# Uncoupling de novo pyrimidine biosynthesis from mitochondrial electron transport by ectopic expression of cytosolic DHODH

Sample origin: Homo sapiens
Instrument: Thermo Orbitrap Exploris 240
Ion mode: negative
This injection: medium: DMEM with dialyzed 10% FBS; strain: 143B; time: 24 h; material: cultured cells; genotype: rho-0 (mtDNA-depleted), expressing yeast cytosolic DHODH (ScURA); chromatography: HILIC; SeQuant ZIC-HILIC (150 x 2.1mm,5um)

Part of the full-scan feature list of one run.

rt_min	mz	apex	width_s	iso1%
7.63	508.065	2.8e5	11	-
7.63	71.014	2.1e5	19	-
7.65	541.057	6.1e5	6	-
7.67	182.964	6.6e5	68	-
7.68	98.025	5.7e5	12	-
7.68	433.103	4.6e5	10	-
7.68	328.128	3.7e5	6	-
7.68	257.078	2.5e5	9	-
7.70	321.087	1.0e6	10	-
7.70	76.520	5.6e5	12	-
7.70	482.040	3.0e5	14	-
7.70	487.178	2.6e5	17	-
7.70	161.046	1.9e5	7	-
7.71	288.066	4.7e5	12	-
7.71	184.961	2.2e5	21	-
7.73	272.089	1.2e6	11	-
7.73	121.041	7.2e5	13	-
7.73	361.995	4.1e5	7	-
7.73	68.129	3.7e5	10	-
7.74	306.089	9.4e5	9	-
7.74	306.065	8.9e5	14	-
7.77	89.043	2.0e5	20	-
7.77	144.067	2.0e5	11	-
7.77	382.550	1.9e5	9	-
7.79	530.173	4.9e5	6	-
7.79	237.134	1.8e5	34	-
7.81	170.046	1.0e6	11	-
7.81	648.192	2.4e5	8	-
7.81	143.071	2.3e5	7	-
7.82	796.226	7.8e5	12	30
7.82	199.000	2.1e5	10	-
7.82	766.108	1.7e5	7	-
7.84	60.986	8.5e5	6	-
7.84	475.111	4.5e5	6	-
7.84	128.997	3.6e5	24	-
7.84	434.087	3.0e5	7	-
7.85	302.099	6.2e5	7	-
7.87	489.142	8.6e5	17	-
7.87	343.994	2.8e5	7	-
7.88	61.000	7.4e5	14	-
